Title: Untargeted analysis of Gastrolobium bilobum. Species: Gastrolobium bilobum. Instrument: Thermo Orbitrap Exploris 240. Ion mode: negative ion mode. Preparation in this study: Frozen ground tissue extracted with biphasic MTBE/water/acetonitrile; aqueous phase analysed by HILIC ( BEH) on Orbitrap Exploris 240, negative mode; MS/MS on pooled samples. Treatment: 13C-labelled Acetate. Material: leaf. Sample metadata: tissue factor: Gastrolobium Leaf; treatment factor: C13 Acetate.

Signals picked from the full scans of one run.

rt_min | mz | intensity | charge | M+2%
0.53 | 239.026 | 4.5e4 | - | -
0.53 | 302.975 | 7.0e4 | - | -
0.54 | 231.081 | 6.3e4 | - | -
0.54 | 141.868 | 6.0e4 | - | -
0.54 | 172.098 | 5.9e4 | - | -
0.54 | 225.978 | 4.8e4 | - | -
0.54 | 174.105 | 2.7e5 | - | -
0.54 | 352.068 | 8.0e4 | - | -
0.54 | 188.861 | 5.0e4 | - | -
0.54 | 145.051 | 3.3e5 | - | -
0.54 | 418.099 | 9.0e4 | - | -
0.54 | 289.072 | 8.4e4 | - | -
0.54 | 244.976 | 7.3e4 | - | -
0.54 | 98.939 | 6.6e4 | - | -
0.54 | 191.932 | 4.7e4 | - | -
0.55 | 304.103 | 7.5e4 | - | -
0.55 | 275.906 | 7.2e4 | - | -
0.55 | 239.092 | 2.1e5 | 1 | -
0.56 | 199.887 | 4.6e4 | - | -
0.56 | 302.088 | 6.8e4 | - | -
0.56 | 101.941 | 4.3e4 | - | -
0.56 | 194.989 | 4.3e4 | - | -
0.57 | 447.134 | 8.2e4 | - | -
0.57 | 146.939 | 4.1e5 | - | -
0.57 | 448.183 | 1.6e5 | - | -
0.57 | 129.976 | 1.3e5 | - | -
0.57 | 175.981 | 1.2e5 | - | -
0.57 | 136.910 | 4.4e4 | - | -
0.57 | 315.833 | 4.7e4 | - | -
0.58 | 161.046 | 5.4e4 | - | -
0.58 | 389.136 | 5.2e4 | - | -
0.58 | 357.098 | 1.0e5 | - | -
0.58 | 229.937 | 3.4e5 | - | -
0.58 | 227.055 | 5.2e4 | - | -
0.59 | 339.838 | 8.2e4 | - | -
0.59 | 173.046 | 8.8e4 | - | -
0.59 | 358.101 | 4.5e4 | - | -
0.59 | 189.932 | 8.0e4 | - | -
0.59 | 129.056 | 4.7e4 | - | -
0.60 | 311.169 | 1.4e5 | 1 | -
0.60 | 190.965 | 1.1e5 | - | -
0.60 | 119.947 | 8.0e4 | - | -
0.60 | 249.942 | 7.6e4 | - | -
0.60 | 185.963 | 6.7e4 | - | -
0.60 | 336.859 | 5.1e4 | - | -
0.60 | 173.082 | 5.0e4 | - | -
0.60 | 163.040 | 3.3e5 | 1 | -
0.60 | 217.108 | 2.5e5 | 1 | -
0.60 | 173.963 | 1.7e5 | - | -
0.60 | 68.996 | 9.4e4 | - | -
0.60 | 99.926 | 7.1e4 | - | -
0.60 | 157.968 | 6.8e4 | - | -
0.60 | 129.019 | 6.4e4 | - | -
0.60 | 280.104 | 5.8e4 | - | -
0.60 | 247.999 | 5.4e4 | - | -
0.60 | 164.836 | 1.4e5 | - | -
0.60 | 247.963 | 1.2e5 | - | -
0.60 | 201.958 | 8.5e4 | - | -
0.60 | 203.937 | 5.0e4 | - | -
0.60 | 93.008 | 4.0e5 | - | -
0.60 | 89.024 | 3.3e5 | - | -
0.60 | 233.930 | 1.9e5 | - | -
0.60 | 188.942 | 7.6e4 | - | -
0.61 | 185.082 | 2.7e5 | - | -
0.61 | 188.950 | 2.1e5 | - | -
0.61 | 171.947 | 1.9e5 | - | -
0.61 | 128.960 | 1.7e5 | - | -
0.61 | 245.984 | 8.3e4 | - | -
0.61 | 229.952 | 5.1e4 | - | -
0.61 | 248.018 | 4.9e4 | - | -
0.61 | 290.063 | 4.8e4 | - | -
0.61 | 201.077 | 4.6e4 | - | -
0.61 | 317.830 | 4.5e4 | - | -
0.61 | 293.176 | 6.4e4 | - | -
0.61 | 143.952 | 4.6e4 | - | -
0.61 | 450.198 | 1.6e5 | - | -
0.61 | 258.171 | 7.9e4 | - | -
0.61 | 170.871 | 7.3e4 | - | -
0.61 | 388.088 | 5.8e4 | - | -
0.62 | 146.939 | 4.4e5 | - | -
0.62 | 433.208 | 1.1e5 | 1 | -
0.62 | 102.957 | 6.0e4 | - | -
0.62 | 451.201 | 4.4e4 | - | -
0.62 | 362.875 | 5.5e4 | - | -
0.62 | 221.903 | 4.4e4 | - | -
0.63 | 102.949 | 8.5e4 | - | -
0.63 | 344.979 | 7.3e4 | - | -
0.63 | 167.035 | 6.8e4 | - | -
0.63 | 185.947 | 5.0e4 | - | -
0.63 | 258.916 | 1.9e5 | - | -
0.63 | 180.900 | 1.5e5 | - | -
0.63 | 335.891 | 7.7e4 | - | -
0.63 | 68.014 | 4.7e4 | - | -
0.63 | 383.190 | 4.7e4 | - | -
0.63 | 134.895 | 1.2e5 | - | -
0.64 | 313.090 | 1.6e5 | - | -
0.64 | 286.071 | 2.5e5 | 1 | -
0.64 | 431.192 | 9.2e4 | - | -
0.64 | 449.186 | 5.0e4 | - | -
0.64 | 171.066 | 1.9e5 | - | -
0.64 | 163.986 | 4.6e4 | - | -
0.64 | 231.081 | 7.5e4 | - | -
0.65 | 197.963 | 2.3e5 | - | -
0.65 | 68.002 | 1.1e5 | - | -
0.65 | 186.934 | 4.8e4 | - | -
0.65 | 342.877 | 5.0e4 | - | -
0.65 | 101.941 | 4.8e4 | - | -
0.65 | 421.164 | 4.3e4 | - | -
0.66 | 93.008 | 3.9e5 | - | -
0.66 | 182.897 | 6.5e4 | - | -
0.66 | 215.056 | 5.0e4 | - | -
0.66 | 163.897 | 5.8e4 | - | -
0.66 | 174.059 | 1.3e5 | - | -
0.66 | 97.029 | 6.6e4 | - | -
0.66 | 227.057 | 4.0e5 | - | -
0.66 | 134.895 | 1.3e5 | - | -
0.67 | 273.023 | 9.3e4 | - | -
0.67 | 325.862 | 4.8e4 | - | -
0.67 | 222.026 | 1.2e5 | - | -
0.67 | 87.009 | 7.1e4 | - | -
0.67 | 159.030 | 3.4e5 | 1 | -
0.68 | 349.867 | 7.1e4 | - | -
0.68 | 191.932 | 6.5e4 | - | -
0.68 | 541.103 | 9.3e4 | - | -
0.68 | 213.017 | 6.0e4 | - | -
0.68 | 240.036 | 1.2e5 | - | -
0.68 | 291.033 | 7.9e4 | - | -
0.68 | 79.018 | 4.9e4 | - | -
0.69 | 165.023 | 8.7e4 | - | -
0.69 | 364.088 | 8.5e4 | - | -
0.69 | 168.989 | 6.1e4 | - | -
0.69 | 53.012 | 4.5e4 | - | -
0.69 | 232.119 | 4.3e4 | - | -
0.69 | 288.068 | 9.4e4 | - | -
0.69 | 174.926 | 5.0e4 | - | -
0.70 | 206.067 | 3.0e5 | - | -
0.70 | 223.057 | 2.7e5 | - | -
0.70 | 386.841 | 6.6e4 | - | -
0.70 | 274.055 | 5.8e4 | - | -
0.70 | 194.924 | 5.3e4 | - | -
0.70 | 339.200 | 4.4e4 | - | -
0.70 | 540.100 | 2.9e5 | - | -
0.70 | 196.038 | 7.3e4 | - | -
0.70 | 136.863 | 6.7e4 | - | -
0.70 | 172.868 | 5.4e4 | - | -
0.70 | 208.089 | 1.4e5 | - | -
0.71 | 248.960 | 5.4e4 | - | -
0.71 | 93.008 | 4.2e5 | - | -
0.71 | 260.014 | 6.1e4 | - | -
0.72 | 68.996 | 9.1e4 | - | -
0.72 | 245.067 | 5.4e4 | - | -
0.72 | 228.077 | 7.0e4 | - | -
0.72 | 177.903 | 8.1e4 | - | -
0.72 | 223.909 | 5.7e4 | - | -
0.72 | 306.019 | 4.3e4 | - | -
0.72 | 160.089 | 4.9e5 | 1 | -
0.73 | 325.184 | 1.3e5 | - | -
0.73 | 390.870 | 1.1e5 | - | -
0.73 | 155.874 | 6.2e4 | - | -
0.73 | 158.082 | 9.0e4 | - | -
0.73 | 261.007 | 4.7e4 | - | -
0.73 | 175.061 | 2.6e5 | - | -
0.73 | 244.004 | 1.4e5 | - | -
0.73 | 272.039 | 5.0e4 | - | -
0.73 | 431.192 | 4.5e4 | - | -
0.73 | 301.054 | 4.5e4 | - | -
0.74 | 259.816 | 9.7e4 | - | -
0.74 | 448.183 | 8.0e4 | 1 | -
0.74 | 215.877 | 6.1e4 | - | -
0.74 | 227.058 | 5.6e4 | - | -
0.74 | 250.057 | 1.1e5 | - | -
0.74 | 299.919 | 1.3e5 | - | -
0.74 | 209.043 | 1.3e5 | - | -
0.74 | 167.837 | 1.2e5 | - | -
0.74 | 286.986 | 1.2e5 | - | -
0.74 | 225.017 | 6.8e4 | - | -
0.74 | 160.842 | 3.1e5 | - | -
0.74 | 171.831 | 9.3e4 | - | -
0.74 | 273.891 | 6.2e4 | - | -
0.74 | 199.805 | 6.0e4 | - | -
0.75 | 93.008 | 4.1e5 | - | -
0.75 | 197.808 | 1.4e5 | - | -
0.75 | 162.085 | 7.3e4 | - | -
0.75 | 246.060 | 5.2e4 | - | -
0.75 | 255.927 | 4.7e4 | - | -
0.75 | 162.839 | 3.3e5 | - | -
0.75 | 195.811 | 1.0e5 | - | -
0.75 | 169.834 | 1.6e5 | - | -
0.75 | 181.072 | 1.1e5 | - | -
0.75 | 171.043 | 5.2e4 | - | -
0.75 | 215.093 | 5.6e4 | - | -
0.76 | 155.866 | 5.0e4 | - | -
0.76 | 433.208 | 7.1e4 | - | -
0.76 | 355.158 | 5.6e4 | - | -
0.76 | 227.054 | 4.8e4 | - | -
0.77 | 329.191 | 4.7e4 | - | -
0.77 | 213.879 | 1.4e5 | - | -
0.77 | 297.153 | 7.5e4 | - | -
0.77 | 450.198 | 8.5e4 | - | -
0.78 | 244.985 | 7.6e4 | - | -
